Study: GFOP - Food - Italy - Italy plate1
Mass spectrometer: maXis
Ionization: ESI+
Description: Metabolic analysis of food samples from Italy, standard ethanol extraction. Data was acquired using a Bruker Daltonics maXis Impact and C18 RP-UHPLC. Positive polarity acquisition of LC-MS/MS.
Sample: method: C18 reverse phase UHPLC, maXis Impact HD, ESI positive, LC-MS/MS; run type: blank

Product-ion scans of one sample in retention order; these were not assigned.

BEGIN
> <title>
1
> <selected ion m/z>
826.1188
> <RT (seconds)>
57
MZ           intensity
188.0706     0.25
189.0743     0.03
203.0530     0.04
205.0966     0.16
206.0988     0.03
622.0295     1.00
623.0326     0.17
624.0375     0.02
END

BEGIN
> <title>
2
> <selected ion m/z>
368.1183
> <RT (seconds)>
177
MZ           intensity
124.0863     0.04
154.0672     0.04
171.0874     0.02
181.0771     0.20
182.0838     0.36
183.0883     0.04
185.0714     0.03
196.0865     0.04
197.0948     0.35
198.0961     0.03
204.0462     0.02
206.0708     0.03
213.0636     0.03
223.0972     0.02
246.0989     0.02
247.1018     0.02
262.1325     0.02
277.1465     0.03
286.1214     0.05
287.1289     0.15
288.1351     0.10
289.1425     0.03
302.1418     0.04
303.1475     0.05
304.1557     1.00
305.1583     0.15
END

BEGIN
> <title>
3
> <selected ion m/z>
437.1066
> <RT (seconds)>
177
MZ           intensity
92.0504      0.06
108.0440     0.15
124.0866     0.37
156.0124     0.37
186.0332     0.13
198.0548     0.08
204.0430     0.40
213.1129     0.05
215.1283     0.06
279.0911     0.80
280.0864     0.09
281.0866     0.07
298.0674     0.10
299.0648     0.06
307.0709     0.08
317.0381     0.24
318.0396     0.07
335.0487     0.55
336.0498     0.11
353.0589     0.61
354.0600     0.12
371.0706     1.00
372.0676     0.13
392.1561     0.06
END

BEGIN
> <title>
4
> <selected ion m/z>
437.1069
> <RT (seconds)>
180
MZ           intensity
108.0439     0.26
124.0861     0.23
156.0108     0.44
186.0320     0.24
199.0167     0.05
204.0062     0.05
204.0439     0.41
213.1140     0.07
279.0900     0.76
280.0924     0.16
298.0644     0.18
303.0768     0.08
317.0365     0.25
335.0470     0.54
336.0485     0.07
337.0393     0.05
339.0426     0.06
353.0593     0.55
354.0562     0.07
371.0703     1.00
372.0753     0.15
373.0633     0.12
389.0852     0.06
392.1476     0.06
END

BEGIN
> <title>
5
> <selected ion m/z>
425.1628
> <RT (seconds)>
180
MZ           intensity
156.0096     0.01
204.0430     0.02
238.1204     0.02
239.1299     0.02
240.1343     0.02
271.1201     0.56
272.1240     0.09
273.1229     0.01
361.2024     0.23
362.2063     0.06
425.1646     1.00
END

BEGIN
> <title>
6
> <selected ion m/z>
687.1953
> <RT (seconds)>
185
MZ           intensity
185.0411     0.19
247.0569     0.14
248.0625     0.04
279.0920     0.08
280.0854     0.02
301.0723     0.63
302.0759     0.11
303.0726     0.03
319.0820     0.02
323.0545     0.04
335.0482     0.02
371.0725     0.04
372.0757     0.02
409.1107     1.00
410.1146     0.22
411.1161     0.07
613.1345     0.07
END

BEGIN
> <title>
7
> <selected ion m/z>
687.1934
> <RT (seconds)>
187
MZ           intensity
185.0422     0.16
204.0459     0.04
247.0580     0.19
279.0887     0.12
301.0735     0.73
302.0759     0.14
303.0800     0.06
323.0536     0.06
335.0529     0.07
353.0573     0.06
371.0697     0.09
408.1066     0.05
409.1087     1.00
409.1832     0.44
410.1123     0.21
410.1864     0.12
411.1614     0.14
411.1968     0.09
412.1615     0.04
595.1240     0.04
613.1312     0.16
614.1364     0.09
END

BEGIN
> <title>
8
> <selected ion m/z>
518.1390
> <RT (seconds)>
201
MZ           intensity
92.0493      0.03
108.0444     0.20
124.0852     0.02
156.0112     1.00
157.0163     0.07
158.0083     0.04
204.0432     0.02
215.0589     0.08
252.1268     0.03
260.1112     0.02
301.0712     0.03
304.0866     0.31
305.0901     0.05
321.1135     0.02
346.1092     0.06
347.1032     0.03
363.1353     0.03
502.1150     0.02
END

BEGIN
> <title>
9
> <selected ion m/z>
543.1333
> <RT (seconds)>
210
MZ           intensity
108.0449     0.10
124.0871     0.09
156.0110     0.38
201.0855     0.27
202.0928     0.06
203.1034     0.12
204.0437     0.14
208.0865     0.07
217.0827     0.31
223.0724     0.15
250.1090     0.16
263.0342     0.07
265.0478     0.13
281.0446     0.35
283.0640     0.07
292.1298     1.00
293.1334     0.30
297.0406     0.16
301.0723     0.07
304.0847     0.08
308.1266     0.10
322.1510     0.09
356.0932     0.78
357.0928     0.15
358.0951     0.07
359.1186     0.07
372.0884     0.83
373.0890     0.17
374.0892     0.06
383.2327     0.06
388.1306     0.21
420.0538     0.45
421.0563     0.12
422.0521     0.08
468.0877     0.19
543.1349     0.28
END

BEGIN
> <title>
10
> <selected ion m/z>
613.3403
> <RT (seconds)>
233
MZ           intensity
301.0684     0.02
303.0526     0.10
613.3401     1.00
END

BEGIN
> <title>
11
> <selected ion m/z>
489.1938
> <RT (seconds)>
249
MZ           intensity
302.1525     0.03
303.1591     0.09
304.1627     0.04
333.1346     0.01
335.1497     0.39
336.1535     0.09
337.1560     0.01
425.2322     0.14
426.2332     0.04
489.1938     1.00
END

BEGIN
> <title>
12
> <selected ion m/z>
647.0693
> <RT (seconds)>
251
MZ           intensity
313.0479     0.05
335.0290     1.00
336.0313     0.15
337.0262     0.31
338.0279     0.03
END

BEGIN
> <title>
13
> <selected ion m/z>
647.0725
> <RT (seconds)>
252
MZ           intensity
313.0484     0.03
335.0302     1.00
336.0331     0.14
337.0278     0.30
338.0305     0.03
END

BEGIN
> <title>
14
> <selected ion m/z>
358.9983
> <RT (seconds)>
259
MZ           intensity
90.0346      0.05
95.0608      0.05
122.0715     0.11
123.0777     0.08
124.0864     0.80
125.0901     0.09
145.9592     0.07
147.9574     0.09
156.9280     0.04
158.9258     0.04
169.9596     0.07
170.9675     0.09
171.9584     0.12
172.9656     0.08
175.9524     0.03
185.9543     0.39
186.0331     0.45
186.9589     0.03
187.0351     0.04
187.9526     0.42
188.0302     0.03
189.9682     0.05
204.0435     1.00
205.0461     0.10
206.0388     0.06
211.0974     0.04
212.1054     0.30
213.1082     0.06
233.9216     0.21
234.9222     0.03
235.9190     0.29
236.9238     0.02
357.0023     0.19
358.9994     0.31
END

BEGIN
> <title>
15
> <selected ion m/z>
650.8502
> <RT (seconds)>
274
MZ           intensity
70.0678      0.10
136.0772     0.05
155.0787     0.07
173.1278     0.23
183.1437     0.10
201.1230     0.35
202.1273     0.05
213.0895     0.14
230.1137     1.00
231.1205     0.12
245.1237     0.09
252.1311     0.06
261.1284     0.05
298.1763     0.10
300.1902     0.27
301.0736     0.08
335.1454     0.16
337.1647     0.07
337.2221     0.28
338.2245     0.06
339.1750     0.11
365.2190     0.26
366.2129     0.06
373.1747     0.06
375.2111     0.12
397.2427     0.08
399.2016     0.10
581.3409     0.08
594.3244     0.10
609.3364     0.14
END

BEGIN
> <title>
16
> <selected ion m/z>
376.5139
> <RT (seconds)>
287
MZ           intensity
123.1152     0.04
131.0490     0.22
137.0590     1.00
138.0625     0.15
143.0925     0.04
145.0618     0.05
163.0735     0.14
177.0907     0.06
179.0674     0.04
202.1095     0.06
224.0854     0.04
END

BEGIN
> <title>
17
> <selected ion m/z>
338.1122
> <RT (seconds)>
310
MZ           intensity
95.0599      0.09
96.0667      0.18
122.0729     0.14
123.0790     1.00
124.0854     0.54
125.0695     0.08
125.0935     0.07
147.1155     0.06
167.0749     0.12
168.0793     0.29
169.0842     0.08
170.0984     0.07
186.0315     0.23
196.0756     0.14
197.0813     0.07
199.0704     0.58
200.0685     0.08
204.0430     0.53
206.0458     0.06
210.0902     0.08
211.0957     0.14
212.1060     0.32
213.1103     0.20
227.0587     0.09
242.0801     0.18
243.0864     0.51
244.0942     0.16
245.0936     0.10
253.0756     0.07
278.0845     0.11
279.0895     0.07
291.1083     0.17
292.1208     0.15
331.1566     0.07
335.1385     0.44
336.1401     0.12
END

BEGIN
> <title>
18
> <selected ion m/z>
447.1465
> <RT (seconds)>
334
MZ           intensity
105.0696     0.05
111.0483     0.05
133.0648     1.00
134.0699     0.08
145.0605     0.06
202.1080     0.05
226.0287     0.06
262.1225     0.09
447.1480     0.82
END

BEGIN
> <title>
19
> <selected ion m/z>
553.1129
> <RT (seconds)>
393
MZ           intensity
124.0881     0.04
137.0594     0.02
176.1425     0.13
177.1460     0.01
186.0363     0.02
192.1374     0.06
193.0872     0.02
204.0421     0.04
212.0799     0.01
222.0977     0.01
228.0996     0.01
240.1048     0.11
241.1083     0.01
271.0597     0.02
283.0605     0.01
284.0703     0.02
285.0378     0.02
286.0449     0.01
297.2080     0.01
298.1410     0.03
299.0556     0.02
310.1819     0.01
361.1699     0.14
362.1733     0.04
363.1681     0.01
368.2215     0.01
384.2187     0.01
432.1799     0.02
537.0750     0.01
538.0901     0.03
539.0889     0.02
553.1127     1.00
END

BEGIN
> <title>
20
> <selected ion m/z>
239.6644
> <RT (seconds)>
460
MZ           intensity
123.0568     0.07
129.0570     0.16
135.0574     0.10
137.0466     0.10
137.0733     0.08
143.0725     0.27
151.0887     0.20
155.0719     0.06
157.0886     0.10
165.1039     0.16
167.0726     0.25
168.0783     0.07
173.0729     0.08
174.0802     0.22
175.0841     0.11
181.0881     0.29
182.0889     0.25
188.0944     0.06
189.0975     0.27
190.1035     0.10
196.1041     0.40
203.1135     0.23
204.1191     1.00
218.1348     0.92
230.0953     0.09
END

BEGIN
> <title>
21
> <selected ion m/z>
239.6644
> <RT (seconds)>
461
MZ           intensity
106.0651     0.06
129.0569     0.17
135.0568     0.13
137.0467     0.10
137.0723     0.08
143.0727     0.32
151.0885     0.22
157.0881     0.10
165.1044     0.14
167.0731     0.27
168.0787     0.10
173.0730     0.07
174.0799     0.25
175.0845     0.11
181.0874     0.29
182.0887     0.27
189.0973     0.28
190.1023     0.10
196.1042     0.39
203.1130     0.21
204.1189     1.00
218.1345     0.89
230.0954     0.10
END

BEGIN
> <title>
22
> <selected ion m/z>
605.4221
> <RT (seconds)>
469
MZ           intensity
175.1471     0.03
184.0725     0.15
605.4243     1.00
END

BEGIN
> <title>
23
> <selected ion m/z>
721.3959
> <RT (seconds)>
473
MZ           intensity
135.1169     0.03
149.1328     0.04
157.0660     0.04
163.1438     0.03
173.0589     0.04
177.1664     0.02
184.0716     0.11
187.0749     0.12
188.0733     0.03
195.0665     0.04
213.0548     0.07
231.0650     1.00
232.0662     0.14
233.0799     0.03
259.2441     0.03
277.2517     0.18
305.2456     0.06
381.1343     0.07
399.1420     0.09
400.1463     0.05
489.3029     0.04
END

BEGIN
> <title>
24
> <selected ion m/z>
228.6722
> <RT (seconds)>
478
MZ           intensity
118.0657     0.04
126.0801     0.07
132.0814     0.10
134.0953     0.05
140.0960     0.26
149.0736     0.11
154.1129     0.29
156.0781     0.04
157.0823     0.10
163.0855     0.15
171.0956     0.85
179.1105     0.08
185.1124     0.60
187.0953     0.05
191.1068     0.07
193.1272     1.00
207.0945     0.04
207.1432     0.99
213.1390     0.06
223.1238     0.10
END

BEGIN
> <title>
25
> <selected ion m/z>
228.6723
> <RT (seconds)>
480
MZ           intensity
126.0785     0.11
132.0820     0.12
139.0876     0.07
140.0952     0.18
149.0733     0.13
154.1103     0.37
156.0807     0.08
157.0804     0.07
163.0822     0.12
171.0958     0.83
179.1087     0.09
185.1133     0.52
192.1207     0.06
193.1259     0.98
207.0931     0.07
207.1416     1.00
END

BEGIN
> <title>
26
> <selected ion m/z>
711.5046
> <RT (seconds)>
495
MZ           intensity
184.0720     0.11
367.2446     1.00
368.2511     0.30
369.2443     0.06
END

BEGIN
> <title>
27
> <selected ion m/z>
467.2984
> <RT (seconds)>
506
MZ           intensity
109.0996     0.04
140.0700     0.08
183.1735     0.06
195.1000     0.03
227.0888     0.65
228.0912     0.05
241.2159     0.52
242.2218     0.07
267.1204     0.04
311.2948     0.03
368.3508     0.06
465.3141     0.06
467.2986     1.00
END

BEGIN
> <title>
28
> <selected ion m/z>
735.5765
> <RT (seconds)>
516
MZ           intensity
184.0730     1.00
185.0769     0.10
379.2820     0.68
380.2848     0.13
735.5694     0.02
END

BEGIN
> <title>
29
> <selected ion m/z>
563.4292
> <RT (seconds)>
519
MZ           intensity
281.2936     0.09
282.2786     0.49
283.2808     0.06
299.3031     0.12
309.3262     0.07
310.3098     0.44
311.3154     0.06
327.3398     0.15
560.4227     0.07
561.3790     0.04
563.4278     1.00
END

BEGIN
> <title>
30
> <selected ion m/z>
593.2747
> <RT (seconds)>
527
MZ           intensity
478.2393     0.03
533.2532     0.18
534.2587     0.09
593.2755     1.00
END
